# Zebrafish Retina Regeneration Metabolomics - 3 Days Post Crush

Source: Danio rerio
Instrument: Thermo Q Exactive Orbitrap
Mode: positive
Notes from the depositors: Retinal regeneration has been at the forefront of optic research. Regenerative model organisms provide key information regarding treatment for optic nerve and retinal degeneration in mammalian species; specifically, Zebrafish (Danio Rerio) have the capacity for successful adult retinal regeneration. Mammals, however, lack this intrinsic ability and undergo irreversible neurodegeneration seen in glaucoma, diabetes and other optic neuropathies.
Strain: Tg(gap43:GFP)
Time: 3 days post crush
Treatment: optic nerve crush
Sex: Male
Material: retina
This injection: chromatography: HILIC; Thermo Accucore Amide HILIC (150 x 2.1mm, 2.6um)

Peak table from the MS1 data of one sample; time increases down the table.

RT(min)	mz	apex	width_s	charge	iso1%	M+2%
3.45	153.127	1.6e5	99	-	-	-
3.45	277.201	1.4e5	16	-	-	-
3.45	101.096	1.3e5	68	-	-	-
3.47	287.150	1.8e6	4	-	-	-
3.47	233.124	1.6e6	16	-	-	-
3.47	226.118	2.3e5	9	-	-	-
3.47	87.723	2.1e5	12	-	-	-
3.47	188.164	1.7e5	10	-	-	-
3.47	316.321	1.6e5	12	-	-	-
3.47	91.866	1.3e5	8	-	-	-
3.48	228.122	2.4e6	8	1	10	-
3.48	144.138	1.1e6	9	1	17	-
3.48	152.022	9.1e5	8	-	-	-
3.48	291.045	6.5e5	12	-	-	-
3.48	99.043	3.4e5	7	-	-	-
3.48	87.727	2.2e5	5	-	-	-
3.48	789.548	2.0e5	8	-	-	-
3.48	113.386	1.8e5	8	-	-	-
3.48	87.729	1.6e5	6	-	-	-
3.48	114.753	1.6e5	10	-	-	-
3.50	138.103	1.2e6	9	-	-	-
3.50	307.065	3.9e5	7	-	-	-
3.50	223.064	3.6e5	67	-	-	-
3.50	192.159	3.4e5	10	-	-	-
3.50	116.017	2.5e5	52	-	-	-
3.52	111.117	3.1e5	57	-	-	-
3.52	194.007	2.6e5	7	-	-	-
3.52	157.122	1.8e5	16	-	-	-
3.52	87.726	1.7e5	8	-	-	-
3.52	179.107	1.6e5	30	-	-	-
3.52	235.973	1.5e5	12	-	-	-
3.52	158.096	1.4e5	47	-	-	-
3.52	111.044	1.3e5	186	-	-	-
3.53	289.047	1.3e6	14	1	12	-
3.53	104.071	5.1e5	9	-	-	-
3.53	98.072	2.2e5	10	-	-	-
3.53	234.128	1.9e5	12	-	-	-
3.53	300.217	1.7e5	4	-	-	-
3.53	116.032	1.6e5	19	-	-	-
3.53	127.112	1.5e5	63	-	-	-
3.55	281.161	6.0e5	7	-	-	-
3.55	498.803	4.0e5	9	2	76	-
3.55	297.082	3.2e5	69	-	-	-
3.55	128.082	2.0e5	7	-	-	-
3.55	145.985	1.6e5	31	-	-	-
3.57	152.107	7.3e5	24	-	-	-
3.57	119.049	3.6e5	7	-	-	-
3.57	332.871	3.0e5	7	3	51	-
3.57	122.094	2.6e5	27	-	-	-
3.57	213.160	1.3e5	48	-	-	-
3.57	152.128	1.3e5	51	-	-	-
3.59	130.159	3.0e6	41	-	-	-
3.59	164.093	7.2e5	8	-	-	-
3.59	118.086	6.6e5	7	-	-	-
3.59	101.060	4.2e5	9	-	-	-
3.59	304.140	2.8e5	5	-	-	-
3.59	217.014	2.7e5	22	-	-	-
3.59	136.052	2.2e5	9	-	-	-
3.59	281.085	1.6e5	5	-	-	-
3.59	287.160	1.3e5	5	-	-	-
3.60	360.171	8.1e5	34	-	-	-
3.60	343.295	6.1e5	4	-	-	-
3.60	134.071	5.2e5	8	-	-	-
3.60	297.129	4.2e5	6	-	-	-
3.60	204.087	2.3e5	19	-	-	-
3.60	194.067	1.9e5	9	-	-	-
3.60	142.047	1.7e5	29	-	-	-
3.60	127.062	1.6e5	7	-	-	-
3.62	125.107	1.6e6	10	1	9	-
3.62	100.076	1.2e6	59	-	-	-
3.62	121.065	8.6e5	6	-	-	-
3.62	219.113	8.0e5	5	1	12	-
3.62	259.104	5.9e5	9	-	-	-
3.62	298.114	5.2e5	9	-	-	-
3.62	182.118	4.8e5	7	-	-	-
3.62	197.114	3.9e5	7	-	-	-
3.62	205.097	3.2e5	5	-	-	-
3.62	212.078	3.2e5	7	-	-	-
3.62	170.092	2.9e5	7	-	-	-
3.62	138.091	2.8e5	5	-	-	-
3.62	258.095	2.6e5	13	-	-	-
3.62	80.948	1.6e5	15	-	-	-
3.64	182.067	8.7e5	8	-	-	-
3.64	180.052	5.1e5	16	-	-	-
3.64	202.180	3.3e5	12	-	-	-
3.64	207.113	2.6e5	7	-	-	-
3.64	346.222	1.9e5	9	-	-	-
3.64	344.059	1.9e5	19	-	-	-
3.64	164.103	1.5e5	32	-	-	-
3.66	134.081	9.7e5	6	-	-	-
3.66	154.072	7.2e5	6	-	-	-
3.66	233.149	6.5e5	6	-	-	-
3.66	187.108	6.2e5	8	-	-	-
3.66	115.050	5.4e5	7	-	-	-
3.66	137.095	5.3e5	9	-	-	-
3.66	286.201	3.1e5	5	-	-	-
3.66	221.092	2.3e5	6	-	-	-
3.66	253.118	1.8e5	5	-	-	-
3.66	175.087	1.4e5	7	-	-	-
3.67	217.068	1.7e6	13	1	8	-
3.67	211.119	9.1e5	7	-	-	-
3.67	321.042	3.1e5	12	-	-	-
3.67	138.037	2.5e5	8	-	-	-
3.67	361.175	1.8e5	32	-	-	-
3.67	316.086	1.5e5	8	-	-	-
3.69	118.123	3.1e6	3	-	-	-
3.69	268.104	2.1e6	23	-	-	-
3.69	159.028	9.4e5	12	-	-	-
3.69	180.102	7.3e5	8	-	-	-
3.69	252.116	3.9e5	14	-	-	-
3.69	315.085	3.0e5	9	-	-	-
3.69	310.130	3.0e5	10	-	-	-
3.69	247.042	2.9e5	21	-	-	-
3.69	198.095	2.8e5	7	-	-	-
3.69	322.077	1.8e5	25	-	-	-
3.71	140.082	6.5e5	6	-	-	-
3.71	526.292	5.5e5	6	-	-	-
3.71	313.154	4.1e5	6	-	-	-
3.71	880.512	2.3e5	4	-	-	-
3.71	198.112	2.2e5	9	-	-	-
3.71	163.086	1.8e5	12	-	-	-
3.71	219.134	1.7e5	4	-	-	-
3.71	274.201	1.6e5	6	-	-	-
3.71	274.176	1.5e5	7	-	-	-
3.73	86.097	2.5e6	8	1	6	-
3.73	279.170	2.1e6	9	1	15	-
3.73	137.095	1.1e6	5	-	-	-
3.73	296.119	1.1e6	8	-	-	-
3.73	296.122	5.5e5	10	-	-	-
3.73	189.102	5.5e5	5	-	-	-
3.73	276.126	5.3e5	17	-	-	-
3.73	242.113	4.3e5	9	-	-	-
3.73	208.181	4.1e5	15	-	-	-
3.73	152.082	3.7e5	14	-	-	-
3.73	352.165	3.4e5	5	-	-	-
3.73	156.113	2.7e5	31	-	-	-
3.73	95.061	2.4e5	8	-	-	-
3.73	73.780	2.4e5	7	-	-	-
3.73	301.152	2.2e5	13	-	-	-
3.73	210.098	1.9e5	15	-	-	-
3.73	122.071	1.7e5	8	-	-	-
3.74	287.150	9.7e5	9	1	16	-
3.74	258.170	8.8e5	9	1	17	-
3.74	136.062	6.4e5	24	-	-	-
3.74	178.119	6.2e5	51	-	-	-
3.74	216.171	2.5e5	6	-	-	-
3.74	220.118	2.1e5	17	-	-	-
3.74	194.118	1.8e5	16	-	-	-
3.74	155.118	1.4e5	9	-	-	-
3.74	206.165	1.3e5	10	-	-	-
3.76	126.066	2.2e6	9	1	8	-
3.76	278.185	8.2e5	8	2	30	-
3.76	228.149	6.4e5	12	-	-	-
3.76	330.094	5.7e5	7	-	-	-
3.76	113.071	4.4e5	7	-	-	-
3.76	150.077	3.0e5	6	-	-	-
3.76	162.998	2.8e5	22	-	-	-
3.76	208.164	2.5e5	7	-	-	-
3.76	325.187	2.4e5	7	-	-	-
3.76	220.108	1.9e5	8	-	-	-
3.76	475.162	1.8e5	10	-	-	-
3.76	322.212	1.6e5	16	-	-	-
3.76	251.106	1.5e5	6	-	-	-
3.78	175.108	1.3e6	6	-	-	-
3.78	311.117	6.5e5	7	1	13	-
3.78	274.035	5.0e5	7	-	-	-
3.78	372.220	2.4e5	8	2	33	-
3.78	198.106	2.3e5	6	-	-	-
3.78	453.180	2.2e5	8	-	-	-
3.78	172.170	1.5e5	8	-	-	-
3.80	177.102	2.1e6	6	1	11	-
3.80	188.139	1.6e6	8	1	7	-
3.80	206.175	8.8e5	7	1	13	-
3.80	104.071	4.6e5	8	-	-	-
3.80	162.058	4.3e5	22	-	-	-
3.80	148.060	2.5e5	20	-	-	-
3.80	496.304	2.2e5	13	-	-	-
3.80	153.102	1.7e5	16	-	-	-
3.80	106.087	1.3e5	14	-	-	-
3.80	222.062	1.3e5	10	-	-	-
3.81	399.127	2.6e6	8	1	17	-
3.81	201.123	6.3e5	8	-	-	-
3.81	90.055	4.5e5	6	-	-	-
3.81	272.185	2.2e5	9	-	-	-
3.81	415.101	2.0e5	9	-	-	-
3.81	296.142	2.0e5	8	-	-	-
3.81	189.073	1.8e5	22	-	-	-
3.81	166.097	1.4e5	22	-	-	-
3.81	170.129	1.3e5	21	-	-	-
3.81	517.097	1.3e5	6	-	-	-
3.83	149.082	1.3e6	6	1	8	-
3.83	140.959	6.3e5	13	-	-	-
3.83	195.124	2.3e5	5	-	-	-
3.83	285.083	2.3e5	9	-	-	-
3.83	87.045	2.3e5	8	-	-	-
3.83	258.929	2.1e5	9	-	-	-
3.83	180.113	1.9e5	6	-	-	-
3.83	181.097	1.4e5	12	-	-	-
3.83	307.065	1.4e5	10	-	-	-
3.85	260.185	2.7e6	8	1	15	-
3.85	263.096	1.0e6	8	1	14	-
3.85	196.083	2.1e5	9	-	-	-
3.85	213.101	1.7e5	9	-	-	-
3.87	590.321	1.3e6	7	-	-	-
3.87	518.317	2.7e5	13	2	43	-
3.87	115.087	2.6e5	9	-	-	-
3.87	176.128	1.7e5	6	-	-	-
3.88	74.072	3.7e5	6	-	-	-
3.88	171.113	2.3e5	7	-	-	-
3.88	185.082	1.7e5	9	-	-	-
3.90	542.324	2.4e6	7	-	-	-
3.90	191.048	1.8e6	14	1	7	5
3.90	219.134	5.0e5	5	-	-	-
3.90	100.051	3.4e5	6	-	-	-
3.90	523.358	3.2e5	7	-	-	-
3.90	540.330	3.0e5	14	2	64	-
3.90	135.003	2.6e5	24	-	-	-
3.90	237.073	2.3e5	8	-	-	-
3.90	564.306	2.0e5	5	-	-	-
3.90	204.113	1.7e5	7	-	-	-
3.90	117.104	1.7e5	7	-	-	-
3.90	78.038	1.6e5	5	-	-	-
3.90	70.066	1.3e5	7	-	-	-
3.92	134.071	1.8e6	5	1	10	-
3.92	228.098	1.6e6	7	1	9	-
3.92	130.098	1.0e6	7	-	-	-
3.92	570.346	9.5e5	7	-	-	-
3.92	599.390	8.7e5	9	1	30	-
3.92	135.114	7.8e5	7	-	-	-
3.92	205.118	6.0e5	5	-	-	-
3.92	591.325	4.8e5	7	-	-	-
3.92	142.086	3.4e5	22	-	-	-
3.92	134.032	2.5e5	7	-	-	-
3.92	544.339	2.1e5	7	-	-	-
3.92	220.064	2.0e5	7	-	-	-
3.92	314.091	1.8e5	8	-	-	-
3.92	250.080	1.7e5	7	-	-	-
3.92	154.109	1.7e5	6	-	-	-
3.92	286.151	1.7e5	6	-	-	-
3.94	221.140	1.2e6	7	1	13	-
3.94	134.118	1.2e6	9	-	-	-
3.94	339.141	7.5e5	6	-	-	-
3.94	102.092	6.8e5	22	-	-	-
3.94	209.128	5.5e5	6	-	-	-
3.94	223.094	3.6e5	6	-	-	-
3.94	334.156	3.0e5	28	1	24	-
3.94	151.096	2.8e5	49	-	-	-
3.94	85.065	2.3e5	6	-	-	-
3.94	295.165	2.1e5	6	-	-	-
3.94	113.048	2.1e5	8	-	-	-
3.94	455.188	1.8e5	7	-	-	-
3.94	274.176	1.4e5	7	-	-	-
3.95	141.102	1.9e6	7	1	9	-
3.95	165.090	1.9e6	6	1	9	-
3.95	522.355	1.3e6	7	-	-	-
3.95	543.327	8.1e5	7	-	-	-
3.95	137.043	7.2e5	4	-	-	-
3.95	562.343	5.2e5	10	2	45	-
3.95	494.324	4.3e5	7	-	-	-
3.95	313.052	2.3e5	6	-	-	-
3.95	214.155	2.0e5	5	-	-	-
3.95	231.134	1.5e5	4	-	-	-
3.95	349.028	1.5e5	5	-	-	-
3.95	162.149	1.5e5	5	-	-	-
3.95	123.117	1.3e5	29	-	-	-
3.97	380.131	2.8e6	7	1	16	-
3.97	174.149	2.1e6	7	1	11	-
3.97	496.178	9.1e5	8	1	19	-
3.97	132.102	7.1e5	6	-	-	-
3.97	520.339	3.7e5	6	-	-	-
3.97	126.078	2.4e5	4	-	-	-
3.97	285.134	2.4e5	7	-	-	-
3.97	292.067	2.3e5	14	-	-	-
3.97	581.132	2.2e5	6	-	-	-
3.97	407.192	1.9e5	8	-	-	-
3.97	269.079	1.8e5	13	-	-	-
3.97	409.040	1.8e5	7	-	-	-
3.99	584.356	4.4e5	12	2	56	-
3.99	518.324	3.8e5	7	-	-	-
4.01	371.142	2.4e6	5	1	12	-
4.01	103.062	2.1e6	5	-	-	-
4.01	496.339	1.5e6	8	1	29	-
4.01	137.048	1.1e6	12	1	18	-
4.01	313.187	3.4e5	4	-	-	-
4.01	202.144	3.0e5	12	-	-	-
4.01	516.308	2.6e5	8	-	-	-
4.01	137.062	1.7e5	8	-	-	-
4.02	161.092	1.0e6	5	-	-	-
4.02	382.147	6.2e5	12	1	17	-
4.02	567.136	4.9e5	10	1	19	-
4.02	524.371	4.2e5	6	1	20	-
4.02	207.113	2.4e5	7	-	-	-
4.02	187.108	2.3e5	7	-	-	-
4.02	195.113	2.1e5	6	-	-	-
4.02	251.150	1.8e5	13	-	-	-
4.02	263.100	1.5e5	6	-	-	-
4.04	111.056	2.5e6	26	1	6	-
4.04	318.181	9.9e5	5	1	19	-
4.04	575.124	9.0e5	13	1	25	-
4.04	468.308	8.9e5	6	1	24	-
4.04	143.118	8.1e5	7	-	-	-
4.04	606.369	5.4e5	12	2	66	-
4.04	272.124	5.4e5	6	-	-	-
4.04	281.161	5.1e5	8	-	-	-
4.04	185.128	4.3e5	6	-	-	-
4.04	280.154	3.3e5	7	-	-	-
4.04	586.261	3.2e5	5	-	-	-
4.04	314.146	2.8e5	14	-	-	-
4.04	330.227	2.5e5	4	-	-	-
4.04	254.111	2.2e5	6	-	-	-
4.04	222.149	1.9e5	9	-	-	-
4.04	566.140	1.6e5	10	-	-	-
4.04	193.108	1.6e5	8	-	-	-
4.04	91.114	1.5e5	10	-	-	-
4.04	379.147	1.3e5	9	-	-	-
4.06	547.251	6.0e5	7	1	25	-
4.06	127.087	5.9e5	6	-	-	-
4.06	230.084	5.0e5	8	-	-	-
4.06	584.334	3.8e5	6	1	35	-
4.06	129.066	3.7e5	28	-	-	-
4.06	119.035	3.2e5	7	-	-	-
4.06	401.130	2.0e5	10	-	-	-
4.06	133.049	1.8e5	12	-	-	-
4.06	210.160	1.7e5	8	-	-	-
4.06	278.269	1.3e5	52	-	-	-
4.08	138.043	2.7e6	13	1	6	-
4.08	279.170	1.8e6	7	1	20	-
4.08	452.177	1.3e6	6	1	25	-
4.08	176.096	1.2e6	5	2	15	-
4.08	513.267	9.0e5	6	1	23	-
4.08	270.085	8.5e5	12	1	10	-
4.08	628.382	7.1e5	10	2	65	-
4.08	122.071	4.5e5	7	-	-	-
4.08	430.219	4.5e5	6	-	-	-
4.08	163.133	4.0e5	68	-	-	-
4.08	212.110	2.4e5	5	-	-	-
4.08	132.077	2.0e5	42	-	-	-
4.08	129.091	1.5e5	49	-	-	-
4.08	308.041	1.3e5	7	-	-	-
4.09	152.053	1.3e6	12	-	-	-
4.09	335.146	7.9e5	6	-	-	-
4.09	135.030	6.7e5	4	-	-	-
4.09	149.117	5.1e5	52	-	-	-
4.09	650.396	4.5e5	9	2	84	-
4.09	224.078	3.4e5	10	-	-	-
4.09	102.055	3.0e5	5	-	-	-
4.09	284.099	1.9e5	14	-	-	-
4.09	233.140	1.9e5	5	-	-	-
4.09	172.119	1.8e5	6	-	-	-
4.09	409.116	1.6e5	14	-	-	-
4.09	265.154	1.3e5	8	-	-	-
4.09	251.000	1.3e5	52	-	-	-
4.09	331.002	1.3e5	50	-	-	-
4.11	154.097	1.0e6	6	-	-	-
4.11	421.134	6.4e5	12	-	-	-
4.11	311.117	4.1e5	6	-	-	-
4.11	235.169	2.5e5	151	-	-	-
4.11	152.036	2.5e5	9	-	-	-
4.11	454.283	2.1e5	9	-	-	-
4.11	320.700	2.0e5	5	-	-	-
4.11	142.097	1.9e5	12	-	-	-
4.11	105.034	1.6e5	28	-	-	-
4.11	246.133	1.6e5	10	-	-	-
4.13	744.218	1.4e6	14	-	-	-
4.13	396.235	1.3e6	8	1	21	-
4.13	458.093	1.2e6	9	1	17	-
4.13	191.103	7.5e5	7	-	-	-
4.13	88.076	6.6e5	29	-	-	-
4.13	427.264	6.3e5	5	3	55	-
4.13	672.409	4.4e5	8	2	84	-
4.13	443.116	3.0e5	10	-	-	-
4.13	640.392	2.7e5	6	2	99	-
4.13	246.145	2.5e5	5	-	-	-
4.13	69.686	2.2e5	8	-	-	-
4.13	212.121	1.7e5	5	-	-	-
4.15	173.140	5.8e5	7	-	-	-
4.15	163.123	5.1e5	32	1	19	-
4.15	265.115	4.0e5	9	-	-	-
4.15	694.422	3.6e5	7	-	-	-
4.15	151.123	3.3e5	6	-	-	-
4.15	148.097	3.1e5	6	-	-	-
4.15	397.261	2.5e5	4	-	-	-
4.15	85.029	2.1e5	5	-	-	-
4.15	197.114	2.0e5	17	-	-	-
4.15	685.390	1.9e5	7	-	-	-
4.15	182.104	1.9e5	6	-	-	-
4.15	150.066	1.9e5	7	-	-	-
4.15	210.124	1.7e5	5	-	-	-
4.15	304.248	1.6e5	59	-	-	-
4.15	234.170	1.4e5	48	-	-	-
4.16	196.094	2.0e6	9	-	-	-
4.16	135.030	1.1e6	4	-	-	-
4.16	270.192	7.6e5	5	-	-	-
4.16	326.085	6.1e5	8	-	-	-
4.16	343.199	4.8e5	5	-	-	-
4.16	331.199	3.5e5	5	-	-	-
4.16	491.796	2.1e5	6	2	64	-
4.16	342.152	1.9e5	5	-	-	-
4.16	454.618	1.7e5	9	-	-	-
4.18	210.110	1.9e6	8	1	7	-
